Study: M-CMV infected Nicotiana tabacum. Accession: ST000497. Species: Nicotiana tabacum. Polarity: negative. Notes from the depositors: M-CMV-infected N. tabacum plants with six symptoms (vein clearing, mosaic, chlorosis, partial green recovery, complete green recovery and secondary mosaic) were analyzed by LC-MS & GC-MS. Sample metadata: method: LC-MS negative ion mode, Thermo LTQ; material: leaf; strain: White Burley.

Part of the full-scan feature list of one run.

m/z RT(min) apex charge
160.2 1.55 1.4e3 -
357.1 1.55 8.8e2 -
351.0 1.55 8.0e2 -
274.2 1.55 7.1e2 -
316.1 1.56 7.4e2 -
382.2 1.56 1.7e3 -
727.3 1.56 1.7e3 1
359.2 1.56 1.0e3 -
419.1 1.57 4.3e3 1
469.0 1.57 1.0e3 -
224.0 1.57 8.7e2 -
827.2 1.58 8.3e2 -
375.0 1.58 7.2e2 -
220.1 1.59 9.7e2 -
295.2 1.59 9.3e2 -
454.2 1.59 9.3e2 -
328.0 1.59 7.2e2 -
196.0 1.60 1.6e3 -
634.2 1.60 1.3e3 1
305.1 1.60 1.0e3 -
673.3 1.60 8.9e2 -
180.0 1.60 6.1e3 -
170.0 1.60 4.3e3 -
268.2 1.60 2.6e3 -
355.1 1.60 2.6e3 1
204.0 1.60 1.8e3 -
331.2 1.60 1.5e3 -
234.2 1.60 8.4e2 -
456.9 1.60 7.5e2 -
437.2 1.61 1.1e3 -
421.0 1.62 2.5e3 -
377.1 1.62 1.9e3 1
217.1 1.63 2.4e3 -
175.0 1.63 2.2e3 -
380.2 1.63 1.9e3 1
290.1 1.63 1.3e3 -
335.1 1.63 1.2e3 -
373.1 1.63 1.1e3 -
258.3 1.63 7.9e2 -
325.1 1.64 1.5e3 1
666.3 1.64 1.4e3 1
365.3 1.64 8.0e2 -
393.1 1.64 7.7e2 -
229.1 1.64 2.3e3 -
325.3 1.64 1.4e3 -
337.2 1.64 1.2e3 1
298.1 1.64 1.2e3 -
379.2 1.64 7.1e2 -
401.3 1.64 6.9e2 -
110.1 1.65 9.6e2 -
547.1 1.65 7.1e2 -
236.2 1.66 1.6e3 -
468.2 1.66 6.9e2 -
357.1 1.67 5.6e3 1
231.1 1.67 2.9e3 -
424.2 1.67 1.4e3 -
425.2 1.68 6.8e2 -
309.0 1.68 3.9e3 1
352.9 1.68 3.8e3 -
154.0 1.68 2.1e3 -
266.2 1.68 1.6e3 -
351.0 1.68 1.4e3 -
160.1 1.68 1.2e3 -
391.2 1.68 7.9e2 -
417.2 1.68 6.9e2 -
369.1 1.69 4.3e3 1
452.0 1.69 9.1e2 1
366.3 1.70 7.8e2 -
384.3 1.70 7.5e2 -
402.5 1.70 7.4e2 -
386.4 1.70 6.8e2 -
251.1 1.71 4.3e3 -
244.1 1.71 2.8e3 -
529.2 1.71 1.4e3 1
304.3 1.71 1.1e3 -
433.3 1.71 1.0e3 1
361.2 1.71 9.8e2 -
571.2 1.71 8.5e2 1
367.2 1.72 1.8e3 -
328.1 1.73 4.5e3 1
272.1 1.73 1.3e3 -
352.1 1.73 1.1e3 -
393.0 1.73 9.6e2 1
488.3 1.73 8.2e2 -
355.0 1.73 3.3e3 -
447.3 1.73 1.5e3 -
351.1 1.73 1.3e3 -
419.2 1.73 1.0e3 -
100.0 1.74 3.2e3 -
86.2 1.74 1.9e3 -
246.1 1.74 1.3e3 -
666.4 1.74 9.3e2 1
217.0 1.75 6.0e3 -
301.1 1.75 3.8e3 1
243.1 1.75 2.5e3 -
293.0 1.75 1.8e3 -
657.2 1.75 1.5e3 -
429.1 1.75 1.5e3 -
333.2 1.75 8.6e2 -
402.0 1.75 7.0e2 -
